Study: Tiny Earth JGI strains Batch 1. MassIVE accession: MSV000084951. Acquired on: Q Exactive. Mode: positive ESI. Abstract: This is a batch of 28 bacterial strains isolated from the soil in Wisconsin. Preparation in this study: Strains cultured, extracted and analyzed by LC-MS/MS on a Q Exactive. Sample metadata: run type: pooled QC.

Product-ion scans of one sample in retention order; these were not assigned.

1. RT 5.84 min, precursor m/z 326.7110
strong (>30%): 70.0669 86.0983 229.1581
medium (5-30%): 72.0825 84.0463 84.0827 110.0733 116.0727 120.0829 129.1044 136.0779 183.1522 215.1424 230.1617 244.1328 245.1169
weak (<5%): 98.9773 211.1474

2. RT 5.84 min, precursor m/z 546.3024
strong (>30%): 70.0670
medium (5-30%): 72.0826 84.0827 86.0984 110.0734 120.0830 129.1046 136.0780 183.1524 211.1477 229.1584 233.1322 244.1331 245.1172
weak (<5%): 71.0703 116.0728 217.1219 261.1275

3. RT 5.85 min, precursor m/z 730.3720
strong (>30%): 70.0670
medium (5-30%): 72.0827 84.0828 86.0984 110.0735 120.0831 129.1046 136.0781 183.1525 203.1062 211.1478 217.1220 226.1224 229.1586 244.1333 245.1173 312.1968 428.2209

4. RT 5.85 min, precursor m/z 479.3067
strong (>30%): 70.0669 229.1582
medium (5-30%): 72.0825 84.0827 86.0983 110.0733 116.0727 120.0829 129.1044 136.0779 183.1522 244.1328 245.1169
weak (<5%): 71.0702 84.0463 211.1474 230.1618 233.1320

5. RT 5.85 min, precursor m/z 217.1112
strong (>30%): 70.0668 86.0982 211.1471
medium (5-30%): 72.0824 98.0619 98.9772 116.0726 120.0827 138.1298 155.1565 183.1519 212.1507
weak (<5%): 71.0702 114.0933 129.1042 136.0777 181.0999 183.0945

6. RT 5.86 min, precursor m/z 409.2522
strong (>30%): 70.0669 229.1581
medium (5-30%): 72.0825 84.0826 86.0983 110.0733 116.0727 120.0829 129.1044 136.0779 183.1522 244.1328 245.1169
weak (<5%): 71.0702 84.0463 211.1474 230.1618 261.1271

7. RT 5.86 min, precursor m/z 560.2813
strong (>30%): 70.0669
medium (5-30%): 72.0825 84.0826 86.0983 120.0828 129.1044 136.0778 183.1521 229.1581 233.1319 244.1327 245.1168
weak (<5%): 71.0702 110.0733 116.0726 147.0787 211.1474 261.1271

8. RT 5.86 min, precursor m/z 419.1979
strong (>30%): 70.0669 229.1580
medium (5-30%): 72.0825 84.0826 86.0982 110.0733 116.0726 120.0828 129.1043 136.0778 183.1521 244.1326 245.1167
weak (<5%): 71.0702 211.1473 230.1616 233.1318 261.1270

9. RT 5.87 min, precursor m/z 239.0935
strong (>30%): 70.0668 86.0982 211.1471 229.1578
medium (5-30%): 72.0824 98.0619 114.0933 116.0725 120.0827 129.1042 138.1297 155.1565 183.1519 212.1507 230.1614
weak (<5%): 84.0825 110.0732 136.0777

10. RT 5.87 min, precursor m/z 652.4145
strong (>30%): 70.0671
medium (5-30%): 72.0827 84.0828 86.0985 101.0731 110.0735 120.0831 129.1047 136.0782 183.1525 203.1063 211.1479 217.1221 229.1586 244.1333 245.1174 312.1970 428.2211

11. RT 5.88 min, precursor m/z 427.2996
strong (>30%): 70.0669 229.1580
medium (5-30%): 72.0825 84.0826 86.0982 110.0733 116.0726 120.0828 129.1043 136.0778 183.1521 244.1327 245.1167
weak (<5%): 71.0702 84.0462 211.1473 215.1423 230.1616

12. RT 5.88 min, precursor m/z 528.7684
strong (>30%): 70.0670
medium (5-30%): 72.0826 84.0827 86.0984 110.0735 120.0830 129.1046 136.0780 183.1523 229.1584 244.1330 245.1171
weak (<5%): 71.0703 84.0463 116.0728 211.1476 230.1621 233.1321

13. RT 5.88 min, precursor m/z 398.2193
strong (>30%): 70.0669 229.1581
medium (5-30%): 72.0825 84.0826 86.0983 110.0733 116.0727 120.0828 129.1044 136.0779 183.1521 211.1474 230.1617 244.1327 245.1168
weak (<5%): 71.0702 84.0462 215.1423

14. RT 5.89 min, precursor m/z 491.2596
strong (>30%): 70.0669 229.1582
medium (5-30%): 72.0825 84.0826 86.0983 110.0733 116.0727 120.0829 129.1044 136.0779 183.1522 211.1474 244.1329 245.1169
weak (<5%): 71.0702 203.1058 230.1618 233.1320

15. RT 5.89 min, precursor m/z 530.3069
strong (>30%): 70.0669
medium (5-30%): 72.0825 84.0826 86.0983 110.0733 120.0829 129.1044 136.0779 183.1522 229.1582 244.1329 245.1169
weak (<5%): 71.0702 116.0727 147.0788 203.1059 211.1475 230.1618

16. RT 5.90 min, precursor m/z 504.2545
strong (>30%): 70.0669
medium (5-30%): 72.0825 84.0826 86.0983 110.0733 116.0727 120.0829 129.1044 136.0779 183.1521 229.1581 244.1328 245.1168
weak (<5%): 71.0702 84.0462 104.0548 211.1474 230.1618

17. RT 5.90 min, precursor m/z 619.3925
strong (>30%): 70.0670
medium (5-30%): 72.0826 84.0828 86.0984 110.0735 120.0831 129.1046 136.0781 183.1524 229.1584 244.1332 245.1172
weak (<5%): 71.0703 84.0464 104.0550 147.0789 203.1061 211.1477

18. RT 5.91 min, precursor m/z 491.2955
strong (>30%): 70.0670 229.1584
medium (5-30%): 72.0826 84.0827 86.0984 110.0734 116.0728 120.0830 129.1046 136.0780 183.1524 211.1476 244.1331 245.1172
weak (<5%): 71.0703 230.1620 251.1542 286.1806

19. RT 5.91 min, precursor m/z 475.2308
strong (>30%): 70.0668 229.1580
medium (5-30%): 72.0825 84.0826 86.0982 110.0732 116.0726 120.0828 129.1043 136.0778 183.1520 211.1473 244.1326 245.1167
weak (<5%): 71.0702 203.1057 230.1616 251.1537

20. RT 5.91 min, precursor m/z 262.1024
strong (>30%): 70.0669 86.0983 229.1581
medium (5-30%): 72.0825 84.0463 84.0826 110.0733 116.0727 120.0829 129.1044 136.0779 215.1423 230.1617 244.1327 245.1167 245.1320 247.1145 262.1012

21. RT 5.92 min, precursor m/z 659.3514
strong (>30%): 70.0670
medium (5-30%): 72.0827 84.0828 86.0984 110.0735 120.0831 129.1046 136.0781 147.0790 183.1525 203.1062 211.1478 226.1224 229.1586 244.1333 244.1694 245.1173 428.2209

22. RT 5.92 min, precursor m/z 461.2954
strong (>30%): 70.0668 229.1579
medium (5-30%): 72.0824 84.0825 86.0982 110.0732 116.0725 120.0827 129.1042 136.0777 183.1519 244.1325 245.1165
weak (<5%): 71.0701 84.0462 211.1471 230.1615 286.1798

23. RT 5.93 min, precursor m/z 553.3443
strong (>30%): 70.0670
medium (5-30%): 72.0826 84.0827 86.0984 110.0734 120.0830 129.1045 136.0780 183.1523 229.1583 244.1329 245.1170
weak (<5%): 71.0703 84.0463 104.0549 116.0728 147.0789 211.1476

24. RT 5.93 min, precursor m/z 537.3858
strong (>30%): 70.0669
medium (5-30%): 72.0825 84.0826 86.0983 110.0733 120.0829 129.1044 136.0779 183.1521 211.1474 229.1581 244.1328 245.1169
weak (<5%): 71.0702 116.0727 147.0787 203.1058 286.1802

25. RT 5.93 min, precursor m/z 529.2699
strong (>30%): 70.0669
medium (5-30%): 72.0825 84.0827 86.0983 110.0734 120.0829 129.1044 136.0779 183.1522 229.1582 244.1329 245.1169
weak (<5%): 71.0702 84.0463 116.0727 147.0788 211.1474 230.1618

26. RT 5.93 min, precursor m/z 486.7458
strong (>30%): 70.0668
medium (5-30%): 72.0825 84.0826 86.0982 110.0732 116.0726 120.0828 129.1043 136.0778 183.1520 229.1580 244.1326 245.1167
weak (<5%): 71.0702 147.0786 211.1473 230.1616 247.1143

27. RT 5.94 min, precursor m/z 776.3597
strong (>30%): 70.0671
medium (5-30%): 72.0827 84.0829 86.0985 110.0736 120.0832 129.1047 136.0782 183.1526 203.1064 211.1479 217.1221 217.1375 226.1226 229.1587 244.1334 244.1698 428.2213

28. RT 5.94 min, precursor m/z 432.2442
strong (>30%): 70.0668 229.1578
medium (5-30%): 72.0824 84.0825 86.0982 110.0732 116.0725 120.0827 129.1042 136.0777 183.1519 211.1471 244.1324 245.1166 247.1143
weak (<5%): 71.0701 147.0785 230.1614

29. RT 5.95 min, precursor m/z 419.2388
strong (>30%): 70.0668 229.1579
medium (5-30%): 72.0824 84.0825 86.0982 110.0732 116.0726 120.0827 129.1042 136.0777 183.1519 211.1472 244.1325 245.1166 247.1143
weak (<5%): 71.0701 230.1615 286.1798

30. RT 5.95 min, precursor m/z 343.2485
strong (>30%): 70.0668 229.1579
medium (5-30%): 72.0825 84.0826 86.0982 98.9772 110.0732 116.0726 120.0828 129.1043 136.0777 183.1520 211.1472 215.1422 230.1615 244.1326 245.1167 247.1144
